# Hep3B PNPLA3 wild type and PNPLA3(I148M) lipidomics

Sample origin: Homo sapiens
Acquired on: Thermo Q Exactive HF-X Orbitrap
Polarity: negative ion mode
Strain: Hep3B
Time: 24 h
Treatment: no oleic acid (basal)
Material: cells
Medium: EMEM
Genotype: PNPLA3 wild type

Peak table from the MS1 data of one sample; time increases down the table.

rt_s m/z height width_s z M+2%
923 875.6871 6.0e4 11 1 -
924 677.5450 1.6e5 73 1 14
924 847.6266 1.4e5 27 - -
924 649.5138 9.4e4 75 - -
925 846.5638 1.2e5 7 1 -
925 764.6053 9.0e4 9 1 -
925 742.6323 7.3e4 66 1 -
925 944.7045 6.4e4 6 1 -
925 1255.7716 6.1e4 6 1 -
925 1132.7721 5.4e4 5 1 -
925 1058.6983 5.2e4 6 - -
925 914.5509 4.5e4 8 1 -
925 757.6238 4.5e4 12 - -
925 1279.8264 3.9e4 6 - -
926 1095.8536 2.4e5 72 1 -
926 840.6579 2.3e5 6 1 14
926 1246.7660 1.6e5 6 1 30
926 681.5796 1.6e5 7 - -
926 859.5872 1.4e5 27 1 -
926 618.5829 8.9e4 6 1 -
926 1314.7533 5.5e4 6 1 -
926 297.0591 4.5e4 33 - -
927 1369.8571 2.9e5 9 1 36
927 808.5872 2.8e5 7 1 -
927 1331.8173 2.0e5 6 1 41
927 820.6089 1.0e5 14 1 -
927 908.6436 1.0e5 7 1 -
927 910.6539 7.7e4 19 - -
927 1399.8041 6.6e4 7 1 -
927 1437.8438 5.9e4 8 1 -
927 839.6186 5.2e4 28 - -
927 848.6268 5.1e4 33 - -
927 1044.8572 5.1e4 30 - -
927 210.9688 3.9e4 30 - -
928 678.6043 1.7e5 6 1 -
928 868.6057 1.6e5 16 1 -
928 654.5602 1.4e5 7 - -
928 886.6369 5.7e4 24 - -
928 829.5884 4.3e4 20 - -
929 958.6281 5.2e4 7 - -
929 1464.3337 4.0e4 7 1 -
929 340.2033 3.7e4 30 - -
930 690.5659 2.3e5 7 1 -
930 622.5784 2.2e5 6 1 -
930 730.5761 1.0e5 8 1 -
930 816.6127 7.2e4 27 - -
930 214.4108 6.8e4 21 - -
931 1401.8844 3.9e4 6 1 -
932 628.5444 2.5e5 6 1 34
932 655.5634 2.4e5 6 1 -
932 592.5673 1.3e5 6 1 -
932 752.5509 8.9e4 6 1 -
932 1182.7794 5.0e4 14 - -
934 212.9105 1.5e5 56 - -
934 783.6434 5.4e4 5 - -
934 866.6296 7.7e4 22 - -
934 846.6734 6.8e4 15 - -
934 979.6361 5.2e4 14 1 -
934 720.5898 4.5e4 15 - -
935 912.6507 8.6e4 17 - -
936 872.6174 2.0e5 7 1 -
936 1154.7783 1.3e5 6 1 -
936 1192.7944 1.1e5 5 1 23
936 242.9945 5.0e4 15 - -
937 769.6238 1.5e5 7 1 -
937 401.0827 4.0e4 18 - -
937 302.8285 3.7e4 36 - -
938 696.6152 9.6e4 12 - -
938 1084.7129 7.6e4 5 1 -
938 776.6417 6.8e4 5 - -
938 827.5986 6.6e4 8 1 -
938 703.5904 6.3e4 14 - -
938 880.6070 4.7e4 11 - -
939 808.6668 2.7e5 6 1 19
939 652.5888 1.7e5 5 1 -
939 693.6518 1.6e5 12 - -
939 890.6945 1.0e5 5 1 -
939 810.6014 1.0e5 7 - -
939 823.6068 5.5e4 6 - -
939 229.9056 4.0e4 19 - -
939 498.1533 3.7e4 29 - -
940 764.6035 1.9e5 8 1 -
940 720.5766 1.9e5 6 1 -
940 592.5673 1.2e5 7 - -
940 871.6631 1.1e5 7 1 -
940 241.9960 1.1e5 70 - -
940 990.6466 9.4e4 5 1 -
940 699.4959 3.8e4 14 - -
941 628.5444 1.6e5 7 1 37
941 655.5631 1.5e5 6 - -
941 1163.7516 7.7e4 22 - -
941 754.5774 4.8e4 20 - -
941 984.6285 4.4e4 5 - -
942 761.6393 1.8e5 10 1 19
942 796.5874 1.2e5 10 - -
942 694.6555 8.3e4 10 - -
942 780.5918 7.1e4 9 - -
942 723.4977 6.3e4 23 - -
942 697.6172 5.4e4 9 - -
942 1076.8866 3.7e4 15 - -
943 214.4141 8.5e4 31 - -
943 1063.6458 5.1e4 16 - -
943 648.4697 4.8e4 24 - -
943 329.2335 4.0e4 6 - -
943 867.6333 3.9e4 19 - -
943 865.0432 6.4e4 14 - -
943 972.6584 5.6e4 18 - -
943 850.4006 5.5e4 16 - -
943 727.5998 4.4e4 48 - -
944 777.6349 2.2e5 72 - -
944 1129.6250 1.1e5 13 - -
944 1197.6119 6.6e4 18 - -
944 1009.6241 5.6e4 16 - -
944 1293.8399 5.3e4 6 - -
944 530.3097 3.9e4 14 - -
945 874.6673 1.2e5 17 1 -
945 1055.6211 1.1e5 13 1 -
945 1670.3532 9.6e4 14 1 47
945 941.6366 8.1e4 10 - -
945 214.4190 5.1e4 16 - -
945 214.4244 4.6e4 15 - -
945 1077.6107 4.6e4 10 1 -
945 983.6200 4.4e4 6 - -
946 1061.6377 2.1e5 14 1 -
946 847.6488 1.3e5 16 1 42
946 971.6563 7.3e4 15 - -
946 1103.7334 6.4e4 5 - -
946 1039.6436 5.1e4 15 - -
946 824.6627 4.8e4 5 - -
946 779.6420 4.7e4 17 - -
946 743.6349 4.6e4 6 - -
946 650.5173 4.6e4 74 - -
946 1738.3384 4.2e4 8 1 -
946 900.5976 4.1e4 22 - -
946 1259.5825 3.9e4 13 - -
946 791.6099 3.9e4 15 - -
947 987.6337 1.9e5 15 1 -
947 840.5741 1.7e5 7 1 -
947 983.8411 9.0e4 7 1 -
947 1191.5950 6.4e4 13 - -
947 1198.6159 5.3e4 13 - -
947 1007.8977 5.0e4 60 - -
947 513.4514 4.1e4 59 - -
947 658.4775 3.8e4 81 - -
947 973.6584 3.7e4 8 - -
948 870.6670 1.6e5 7 - -
948 792.6133 1.5e5 22 - -
948 861.6877 1.2e5 21 - -
948 1190.7710 8.6e4 10 - -
948 1129.7468 7.5e4 8 1 -
948 539.5047 7.1e4 27 - -
948 1051.8266 7.1e4 7 - -
948 909.6901 6.5e4 11 - -
948 943.7119 6.1e4 16 - -
948 1010.6325 5.2e4 11 - -
948 908.5630 4.8e4 10 - -
948 455.4106 4.6e4 34 - -
948 299.2593 4.3e4 12 - -
948 857.1963 4.2e4 10 - -
948 859.1378 4.0e4 10 - -
949 1399.8669 1.6e5 6 1 43
949 738.5867 1.5e5 7 - -
949 1234.7636 1.0e5 8 1 -
949 670.5988 9.7e4 5 1 -
949 795.6355 9.7e4 49 - -
949 1123.6086 8.9e4 13 1 -
949 727.6479 8.6e4 13 - -
949 1130.6286 7.3e4 13 - -
949 367.2644 7.1e4 8 - -
949 1353.8619 6.9e4 6 1 -
949 914.5914 5.7e4 4 - -
949 915.6348 5.7e4 12 - -
950 1409.8870 1.0e5 8 1 -
950 1120.7757 6.6e4 7 1 -
950 242.9944 5.2e4 23 - -
950 685.5887 3.7e4 23 - -
951 778.5614 1.6e5 28 - -
951 964.6325 1.1e5 6 - -
951 647.4659 1.1e5 228 - -
951 1642.3354 5.5e4 5 - -
951 789.5487 3.8e4 7 - -
952 818.6281 2.7e5 6 1 50
952 1198.8046 1.6e5 6 1 -
952 691.5679 1.5e5 7 1 -
952 845.6450 1.2e5 5 - -
952 1189.7670 1.2e5 10 - -
952 870.6222 9.7e4 13 - -
952 710.6497 7.9e4 24 - -
952 942.6442 7.5e4 14 1 -
952 486.9967 5.4e4 17 - -
952 221.1544 5.2e4 10 - -
952 311.2228 4.8e4 14 - -
952 582.5303 4.5e4 16 - -
952 748.6180 4.5e4 33 - -
952 815.5643 4.3e4 14 - -
952 857.2280 3.9e4 6 - -
952 842.6320 3.8e4 24 - -
953 1222.8028 9.1e4 5 1 -
953 678.6042 4.9e4 4 - -
953 212.9645 4.4e4 16 - -
953 858.1440 4.1e4 6 - -
953 611.5621 3.8e4 32 - -
953 778.6376 1.2e5 29 - -
953 1124.6114 4.3e4 5 - -
953 791.6118 4.0e4 15 - -
954 825.6326 6.1e4 29 - -
955 916.6031 8.6e4 7 1 -
955 482.3359 4.0e4 18 - -
956 1097.8592 7.1e4 23 - -
957 845.6654 6.1e4 7 - -
957 780.5927 5.3e4 5 - -
957 871.6253 4.9e4 22 - -
957 885.6937 4.3e4 9 - -
958 269.2123 4.1e4 56 - -
958 716.6176 3.9e4 28 - -
959 868.6451 1.6e5 22 1 -
959 862.6449 1.3e5 28 - -
959 874.6304 1.0e5 7 1 -
959 895.6636 4.7e4 21 - -
959 1644.3356 4.1e4 9 - -
959 983.6146 4.1e4 37 - -
960 918.6232 2.4e5 11 1 -
960 708.5768 8.7e4 12 1 -
960 821.6313 6.7e4 19 1 -
960 1029.6056 5.8e4 25 1 -
960 969.6418 5.6e4 17 - -
960 1097.5919 4.2e4 19 - -
961 640.5892 8.3e4 12 1 -
961 858.6289 5.0e4 4 - -
961 778.6191 1.9e5 5 1 -
961 710.6271 1.2e5 5 1 -
961 1103.6098 6.4e4 18 1 -
961 742.5743 4.3e4 11 - -
961 1055.7318 4.0e4 8 - -
961 902.6570 3.8e4 15 - -
962 886.6549 2.6e5 26 1 20
962 967.6351 2.2e5 24 1 -
962 883.6915 2.0e5 19 1 -
962 1035.6228 1.1e5 22 1 23
962 407.1687 8.6e4 30 - -
962 812.5853 6.1e4 65 - -
962 1075.8846 5.2e4 59 - -
962 945.6401 4.9e4 20 - -
962 856.6069 4.3e4 16 - -
962 889.6179 3.9e4 21 - -
963 916.6339 4.3e4 5 - -
963 1618.3189 3.8e4 5 - -
964 961.6189 1.1e5 16 1 -
964 1277.8452 8.5e4 8 1 -
964 831.7327 5.7e4 12 - -
965 861.6423 3.5e5 28 - -
965 1451.8601 3.3e5 6 1 52
965 668.5764 2.1e5 6 1 39
965 695.5954 1.7e5 6 1 -
965 769.5711 1.6e5 71 - -
965 811.5815 1.3e5 47 - -
965 1519.8457 7.1e4 7 1 -
965 1373.8422 5.5e4 5 1 -
965 692.6181 4.7e4 5 - -
965 826.6336 3.7e4 23 - -
966 1337.8651 1.3e5 11 1 45
966 632.5985 1.3e5 6 1 -
966 1004.7244 1.2e5 7 1 -
966 214.4098 8.7e4 12 - -
966 848.6523 4.9e4 7 - -
966 333.0953 3.9e4 21 - -
967 894.6602 7.8e4 21 - -
967 221.8784 6.3e4 43 - -
967 359.0709 5.2e4 92 - -
967 227.0922 4.7e4 22 - -
967 1076.8874 4.5e4 27 - -
967 595.3255 4.5e4 40 - -
967 863.6467 4.4e4 14 - -
967 662.6088 4.4e4 3 - -
967 643.4589 3.8e4 11 - -
968 890.5892 3.3e5 6 1 17
968 776.6025 1.5e5 6 1 -
968 792.5856 1.3e5 8 1 -
968 473.2826 9.4e4 32 - -
968 708.6151 7.3e4 7 1 -
968 902.6100 4.8e4 19 - -
968 686.5095 4.0e4 40 - -
969 808.6663 1.1e5 7 1 -
969 958.5756 1.0e5 6 1 -
969 1264.7750 8.9e4 5 1 -
969 937.6751 8.4e4 18 1 -
969 1150.7849 5.8e4 6 1 -
969 1026.5643 5.6e4 5 - -
969 952.5602 5.0e4 5 - -
969 769.6236 4.8e4 6 - -
969 845.6512 4.4e4 9 - -
970 829.6436 4.5e4 21 1 -
970 841.6276 4.5e4 14 - -
970 928.6264 7.1e4 27 - -
970 831.5681 4.4e4 4 - -
970 796.6328 4.2e4 9 - -
971 764.6030 3.0e5 7 1 10
971 1206.8096 2.4e5 6 1 31
971 752.6024 1.1e5 5 1 -
971 936.6714 1.0e5 22 - -
971 684.6152 8.3e4 6 - -
971 1510.9350 5.7e4 7 1 -
972 696.6155 1.3e5 6 1 -
972 657.4746 9.9e4 72 - -
972 760.6109 5.2e4 4 - -
972 227.9815 4.0e4 35 - -
974 1307.8572 1.2e5 6 1 39
975 825.6285 6.2e4 13 - -
975 744.5962 4.3e4 39 - -
976 1123.6079 5.7e4 19 - -
976 640.5894 5.3e4 8 - -
976 500.4386 4.2e4 55 - -
976 708.5776 4.0e4 11 - -
977 868.6890 1.5e5 6 1 -
977 830.6746 1.2e5 4 - -
977 669.5796 6.9e4 9 1 -
977 1191.5950 5.1e4 11 1 -
977 748.6161 4.4e4 14 - -
977 1197.6118 4.1e4 18 - -
977 704.6206 3.0e5 5 1 14
977 772.6074 2.1e5 4 1 -
977 642.5602 9.6e4 8 1 42
977 606.5832 9.4e4 6 - -
977 874.6648 5.5e4 14 - -
977 942.6446 5.2e4 16 - -
978 894.6213 2.3e5 11 1 21
978 1061.6381 1.4e5 16 - -
978 710.6281 1.3e5 5 1 -
978 778.6186 1.1e5 4 1 -
978 987.6336 1.1e5 16 1 25
978 1055.6210 7.1e4 14 - -
978 214.4121 6.6e4 22 - -
979 797.6555 3.6e5 15 1 19
979 1034.7371 2.3e5 8 1 23
979 994.6540 1.7e5 15 1 -
979 866.5902 6.4e4 13 1 -
980 734.5928 7.3e4 6 - -
980 941.6371 5.3e4 11 - -
980 634.5781 4.3e4 4 - -
980 909.6892 4.2e4 18 - -
981 1062.6415 8.9e4 14 - -
981 1129.6245 6.4e4 19 1 -
981 666.6045 6.2e4 9 - -
981 848.6516 5.2e4 11 1 -
982 993.6508 2.8e5 19 - -
982 1051.8270 1.5e5 7 1 29
982 983.8405 1.3e5 8 1 30
982 920.6375 8.2e4 11 1 -
982 713.5374 4.9e4 47 - -
983 850.6336 9.2e4 7 1 -
983 1175.8173 3.8e4 4 - -
984 1221.8186 8.2e4 8 1 29
985 747.6172 1.9e5 16 - -
985 812.6191 5.8e4 10 - -
985 1134.7867 2.8e5 6 1 27
985 1316.7671 2.2e5 5 1 25
985 1170.7652 1.5e5 6 1 46
985 1384.7543 8.8e4 5 1 -
985 1265.7605 7.2e4 4 - -
985 778.6376 7.2e4 9 - -
985 1197.7854 5.8e4 6 - -
985 1264.7518 5.1e4 6 - -
985 485.4199 4.4e4 50 - -
985 1332.7374 4.2e4 5 1 -
986 1310.7523 5.9e4 4 1 -
986 1994.4697 5.1e4 5 - -
986 682.5948 4.4e4 4 - -
987 760.6083 2.7e5 5 1 -
987 830.6072 1.8e5 6 1 -
987 481.3323 9.4e4 12 1 -
987 1494.9405 7.2e4 7 1 -
987 710.6516 6.4e4 14 - -
988 753.5321 5.1e4 9 - -
988 249.0334 4.0e4 36 - -
989 668.5765 1.4e5 5 1 40
989 685.5441 8.3e4 6 1 -
989 978.6470 3.7e4 5 - -
990 910.6598 3.2e5 9 1 26
990 632.5993 1.2e5 5 1 -
990 796.6681 1.2e5 7 - -
990 695.5951 9.5e4 5 1 -
990 942.6880 6.4e4 5 1 -
990 248.8892 5.0e4 29 - -
990 939.6799 4.2e4 14 1 -
990 372.9016 3.8e4 50 - -
991 898.6989 6.8e4 5 - -
992 871.6916 3.4e5 21 - -
992 1291.8622 1.3e5 8 1 31
992 835.6820 6.2e4 13 - -
993 1165.7671 8.6e4 13 1 -
993 730.5774 6.5e4 8 1 -
993 708.6150 4.4e4 4 - -
994 776.6026 7.1e4 4 - -
995 824.6180 2.5e5 7 1 18
996 756.5916 2.8e5 7 1 16
998 796.6291 2.3e5 5 - -
998 624.5939 1.8e5 4 1 -
998 734.5933 1.2e5 6 - -
998 736.5855 8.9e4 34 - -
998 830.5927 6.6e4 52 1 -
